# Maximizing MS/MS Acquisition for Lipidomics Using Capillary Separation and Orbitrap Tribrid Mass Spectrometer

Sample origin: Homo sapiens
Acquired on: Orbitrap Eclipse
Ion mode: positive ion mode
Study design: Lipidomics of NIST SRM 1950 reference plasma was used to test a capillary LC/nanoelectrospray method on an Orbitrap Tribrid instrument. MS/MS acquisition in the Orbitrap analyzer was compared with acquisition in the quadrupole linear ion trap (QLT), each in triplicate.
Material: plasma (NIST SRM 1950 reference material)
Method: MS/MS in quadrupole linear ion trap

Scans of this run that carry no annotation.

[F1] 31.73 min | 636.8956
471.8930   999
385.7940   917
485.8151   900
512.4800   758
512.8961   635
555.8270   600
340.2800   536
513.7670   525
498.0791   506
444.0400   446
402.0731   442
539.8190   439
444.8860   419
457.7690   405
499.7180   394
400.9150   375
413.6760   370
540.4811   370
486.8430   337
429.4300   322
339.3741   297
455.7701   297
83.0450   293
582.2130   291
401.2240   290
495.7820   269
528.7220   265
428.0461   264

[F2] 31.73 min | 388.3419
129.0320   999
111.0350   557
147.0031   472
101.0721   231
71.0340   156
355.1320   135
56.9660   124
73.0300   87
227.1560   80
224.1810   70
90.9080   57
371.4430   56
228.0520   50
74.9661   50
241.2621   47
225.7401   43
247.0001   42

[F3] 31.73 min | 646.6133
264.2030   999
262.1180   708
628.6241   328
280.1360   227
596.3541   165
560.3660   136
282.2120   127
455.3920   124
278.7540   124
610.4330   118
82.9710   118
441.0010   117
267.3361   115
444.7710   110
473.2730   106
412.7111   96
480.9400   90
67.0620   89
96.9820   89
398.0080   88
406.2251   87
610.7760   85
286.3081   85
518.2590   82
213.2240   78
616.7761   75
95.0600   72
279.2880   68

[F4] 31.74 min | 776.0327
184.1100   999
510.8881   829
542.9041   633
514.9510   548
715.9880   506
578.9880   477
426.7480   473
468.9060   441
605.9901   407
315.2400   371
441.7170   344
527.0041   314
384.9020   269
564.9031   258
483.9700   226
356.6680   207
399.8491   168
146.9041   135
552.8980   134
525.8821   131
541.8541   128
592.1291   116
584.9731   111
185.1121   109
426.0360   102
469.4400   96
400.8260   95
472.7170   87

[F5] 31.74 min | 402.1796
297.0920   999
227.0370   980
223.0300   670
241.0800   653
224.9640   497
239.0210   474
99.0331   432
301.0500   392
225.8730   329
221.1151   324
299.0390   274
239.9810   207
148.9920   178
169.0480   161
222.1351   153
73.0090   151
296.2501   145
123.1200   141
143.1751   131
81.0491   125
150.9270   124
295.1660   117
202.0910   115
100.0710   112
238.1080   103
228.9871   103
150.0220   101
216.0610   92

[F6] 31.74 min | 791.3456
184.0320   999
264.2050   127
315.2450   118
262.2580   91
86.0810   63
314.2570   58

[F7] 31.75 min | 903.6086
184.0020   999
619.4371   730
844.6930   178
86.1090   131
633.4640   118
185.0370   95
720.6931   65
560.2551   53
656.4390   48
255.9651   44
857.6090   43

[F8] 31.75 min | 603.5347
81.0170   999
109.1220   915
97.0231   704
262.3050   512
265.1830   501
263.2010   477
85.0451   459
69.0161   431
121.1080   392
111.0741   378
67.0400   369
71.0210   334
123.0641   315
93.0330   269
149.0760   216
455.7960   199
585.5161   198
247.1831   190
124.9971   179
79.1070   167
135.1621   162
137.0850   159
161.1040   158
147.0710   142
413.8960   137
107.1010   128
267.1931   128
428.9020   125

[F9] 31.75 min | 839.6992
184.0361   999
717.6780   200
782.6430   102
86.0330   73
146.9091   70
185.1180   64

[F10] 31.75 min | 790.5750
184.0421   999
185.0240   203
186.0460   102

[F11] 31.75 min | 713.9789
425.8150   999
509.9471   739
383.6990   569
398.6860   360
440.6720   358
604.9321   351
577.9330   348
468.0150   321
541.9140   309
467.6680   278
482.7740   256
513.9690   216
355.9650   184
399.7691   182
514.7820   154
370.7590   152
590.9510   140
535.9631   124
424.8570   115
699.3650   114
384.0861   109
563.6371   109
482.0940   104
540.7820   103
525.9740   98
354.7620   95
697.1440   95
562.9310   87

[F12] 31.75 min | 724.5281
264.2420   999
600.6440   286
250.2811   138
361.3510   85

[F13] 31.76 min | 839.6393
184.0571   999
780.5891   272
185.0311   108
162.8851   102
85.9970   101
656.6230   65

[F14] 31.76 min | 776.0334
184.0211   999
511.8980   137
469.9060   105
716.9841   99
427.8671   79
606.9730   73
543.8781   65
484.7730   62
385.7860   61
515.9400   60
580.0010   57
426.8370   49
86.0590   45

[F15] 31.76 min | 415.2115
119.1251   999
120.1210   719
345.9561   118
91.0271   76
215.9681   60
129.1170   52
111.0300   51
71.0510   49

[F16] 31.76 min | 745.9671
184.1440   999
286.2531   714
185.0870   105
540.8250   95
622.8461   78
541.1730   62
86.0891   56
604.8141   47
513.9710   47
414.7270   44
513.6050   43

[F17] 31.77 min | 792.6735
184.0031   999
264.3150   204
262.2540   103
86.1031   67
315.2900   66
184.9710   63

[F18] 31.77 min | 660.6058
184.1520   999
509.7951   366
494.8510   346
618.8790   322
410.7760   298
536.7250   246
425.8500   237
86.0490   147
537.0881   140
453.0540   140
278.3190   118
467.8150   90
125.0131   86
523.7650   62
382.8210   51
425.3550   46
424.8040   46
398.0090   45
481.7661   44

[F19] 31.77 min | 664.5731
497.2971   999
553.3370   921
496.3120   803
609.5020   801
648.5891   639
552.3920   555
608.5070   176
441.1810   141
440.2040   127
495.5350   109
647.6510   76
495.2141   74
551.5630   72
396.2301   71
497.7851   71
395.3720   70
623.7321   64
184.1360   63
439.1291   62
85.9981   58
500.2150   58
499.2411   57
624.1150   56
610.0860   55
541.8160   53
599.9260   50
174.9450   50
648.1411   47

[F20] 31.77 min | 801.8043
183.8570   999
86.8930   241
126.1010   125
183.1350   78

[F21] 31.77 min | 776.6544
184.0161   999
185.0580   208
186.0370   112
654.7130   63
86.0821   60

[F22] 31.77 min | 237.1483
59.0381   999
94.9981   964
121.1290   821
149.1140   756
219.9770   735
135.1620   726
161.0670   690
56.9910   623
83.0990   615
97.1270   578
219.1080   578
104.9620   568
81.0991   562
107.1230   534
109.0571   447
181.1051   406
140.9350   393
159.1220   352
69.0010   345
71.0230   333
123.1270   323
145.0851   311
110.9810   302
209.1590   296
195.0090   282
201.1530   266
136.9971   263
151.1081   258

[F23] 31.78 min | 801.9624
183.7980   999
125.9410   243
264.2400   80
783.7640   52
600.7130   51

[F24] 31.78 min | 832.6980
184.0840   999
650.6980   479
774.5610   233
184.9650   126
86.0420   83
147.0100   70

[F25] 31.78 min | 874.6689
184.0930   999
815.7321   316
314.2120   120
86.0381   93
691.7191   84
146.8930   67
464.2870   63
669.6930   50
577.4660   48
183.7770   45

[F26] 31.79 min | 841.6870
184.0081   999
717.6150   125
185.0220   100
782.7111   73
146.8450   51

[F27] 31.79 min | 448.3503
149.0011   999
85.0051   470
99.0480   449
91.0441   424
360.8451   411
361.9050   380
359.7300   323
362.2431   248
92.9750   231
149.9021   227
166.8371   200
71.0281   196
199.2260   189
57.0361   170
142.1561   163
132.9800   143
358.3241   143
348.8100   132
343.1040   117
344.3551   111
184.9751   108
327.9401   106
135.0750   105
341.1180   101
313.2671   101
406.0851   92
298.9671   87
146.8280   86

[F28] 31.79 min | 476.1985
141.9780   999
148.9611   161
226.0390   155
222.0760   146
224.9840   145
372.1271   132
297.8750   130
301.0450   119
166.9420   113
168.0740   113
240.1250   110
241.1041   102
302.1951   91
226.8311   90
301.8560   85
241.9640   84
202.1260   75
228.0121   72
370.9301   70
419.0260   69
90.8730   64
151.0920   63
239.0020   60
223.0300   60
284.1391   50
296.1860   49
297.1740   49
111.0891   47

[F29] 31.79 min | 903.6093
184.0970   999
185.0090   229
622.3621   107
186.0840   102
621.3391   87
86.0960   76

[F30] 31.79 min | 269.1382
99.0270   999
100.0521   563
56.9601   507
158.1500   246
54.9670   237
87.9951   173
71.0041   161
135.0320   122
55.9860   121
228.1691   98
200.1840   96
96.9211   74
80.9630   73
85.0891   65
58.0410   65
146.9541   64
153.9560   64
109.1031   62
252.2331   59
69.0280   59
133.0631   56
121.1010   56
214.0180   56
88.8850   52
113.1360   51
123.0140   45
166.1220   43
98.0751   43

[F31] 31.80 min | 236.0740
219.0480   999
95.0790   493
141.0280   486
56.9471   346
180.1030   294
58.0281   135
77.0470   133
105.0390   118
104.0611   110
178.9521   103
102.0871   77
56.0461   65
133.1070   55
58.9411   42
120.9021   41

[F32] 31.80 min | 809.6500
184.0220   999
626.5621   213
750.6321   135
185.0231   126

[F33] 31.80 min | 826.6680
184.1021   999
643.7010   373
767.6660   329
642.6240   118
641.6931   90
766.6500   59

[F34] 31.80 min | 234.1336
217.0940   999
173.0930   966
155.0390   746
111.0521   624
82.9700   207
44.9261   190
199.0291   167
55.0110   153
89.0581   133
71.0771   123
99.0210   114
147.1541   86
56.9630   85
129.0040   79
116.9801   70
93.1310   58
206.2511   48
58.9271   48
122.0550   47

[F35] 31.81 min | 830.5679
184.0060   999
185.0701   240
647.5190   152
186.0220   96
86.0650   71
771.5010   64

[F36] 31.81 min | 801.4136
183.8140   999
87.9090   121
104.8600   79
264.2761   41

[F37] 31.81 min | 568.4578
368.3980   999
184.0391   286
394.3140   136
311.3210   115
123.1570   100
473.5081   77
497.4791   74
394.7600   72
532.6951   70
476.6630   66
104.0650   63
533.4640   59
509.4290   40

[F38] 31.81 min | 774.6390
184.0600   999
592.6611   666
315.3491   508
716.5671   434
146.9491   370
314.3030   303
570.6230   300
185.0741   199
86.0890   155
651.6100   70
510.9060   52

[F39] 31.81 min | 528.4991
184.0300   999
104.1210   603
511.5270   169

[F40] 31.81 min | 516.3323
119.0450   999
355.2760   852
85.0660   500
327.2800   292
57.0410   247
87.9900   238
421.9651   208
415.5060   207
137.0780   175
285.1151   156
126.9811   145
68.9601   144
183.8740   138
481.2010   132
135.0231   130
108.9060   103
175.1100   92
326.9680   92
460.3410   89
463.1611   85
368.8260   82
419.2630   79
335.3310   72
377.4340   72
383.4400   67
265.1580   66
459.1640   64
499.5230   64

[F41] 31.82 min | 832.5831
184.0580   999
649.5441   632
773.6000   251
146.9061   129
85.9950   112
185.0090   56

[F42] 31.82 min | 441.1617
99.0721   999
352.1040   322
159.0181   182
381.2340   158
356.7580   156
109.0451   77
315.2431   76
97.0590   75
56.9200   75
102.0430   64
135.0121   62
180.9970   57
122.9831   56
385.0891   55
110.8990   52
127.0120   50

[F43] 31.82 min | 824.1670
641.6141   999
765.6960   652
640.6110   188
764.6680   154
184.0770   151
86.1060   100
146.9870   61

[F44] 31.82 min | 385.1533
226.9980   999
223.0670   427
358.7460   411
241.0020   398
224.8590   356
221.1980   348
301.1281   345
226.0640   343
225.1830   320
72.9970   270
239.0300   261
149.0230   254
299.1630   242
369.3451   196
167.1040   195
168.9881   165
296.8911   146
91.0130   139
161.8731   124
151.0120   116
75.1090   111
315.2191   108
222.1311   102
298.0720   99
229.1441   91
246.0031   80
297.2840   78
239.9660   77

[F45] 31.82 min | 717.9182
184.0810   999
485.8820   231
470.8711   224
512.8850   220
386.7030   208
428.7581   138
523.6660   119
400.7090   114
581.0820   112
516.8870   96
358.7131   89
384.9420   80
527.9940   73
524.0881   69
429.1240   68
511.7210   66
565.8230   63
545.1671   59
484.9361   57
701.0051   53
440.8340   52
607.8640   49
544.8080   47
401.7421   46
517.3541   46
537.8130   46
608.1710   45
587.8561   43

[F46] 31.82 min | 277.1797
222.1410   999
56.9301   750
236.1750   535
60.0890   377
221.0370   270
260.1040   246
158.9771   240
156.9620   234
94.9540   204
175.1931   195
177.0050   178
73.0300   177
250.1661   170
180.1450   167
101.0200   161
157.9910   148
220.0850   142
155.1631   139
133.0441   121
232.0811   104
218.1330   102
173.0550   101
243.1281   94
237.1610   94
108.8901   94
216.1280   84
165.8890   84
119.9641   81

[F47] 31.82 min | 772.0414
184.0811   999
239.0860   457
225.0180   273
221.0950   207
295.1100   186
298.9480   137
369.1060   134
148.9250   120
73.0530   108
506.7440   93
281.0210   84
166.9770   79
227.1080   60
86.0630   59
602.2111   57
299.2730   56
489.9100   54
628.6161   49
313.1411   44

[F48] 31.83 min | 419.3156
171.1690   999
172.0471   764
70.9900   609
148.9680   478
56.9900   412
85.0610   358
149.9891   345
151.0141   171
83.1161   161
86.0660   148
80.9770   125
72.0311   119
135.0760   109
123.0890   108
58.0451   99
97.0350   93
403.1820   88
95.1091   80
164.9761   78
385.4400   74
403.7490   65
344.1290   62
73.0010   62
213.0840   62
359.0150   60
345.8401   58
133.0570   58
347.1911   57

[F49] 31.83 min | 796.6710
184.0641   999
264.2120   255
616.7291   102
86.0760   48
252.2880   42

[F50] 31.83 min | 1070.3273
355.1450   999
359.0470   598
285.1190   381
299.1420   291
429.2150   127
224.9521   114
371.1851   106
148.9991   87
269.0100   83
167.0550   68
342.8200   60
341.0460   60
223.1380   56
325.0060   55
415.0020   45

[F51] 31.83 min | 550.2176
384.7690   999
426.8470   682
468.8280   446
510.8441   221
356.9280   204
239.0820   151
241.0441   151
240.2890   116
239.8190   115
224.9700   105
221.1370   99
223.0600   94
222.0480   92
242.0661   90
226.9670   87
224.0061   83
355.9490   70
497.1490   70
371.9770   63
148.9960   61
440.1421   61
226.0240   59
300.9240   55
296.1421   53
371.0560   52
166.9480   51
497.5410   49
227.9441   46
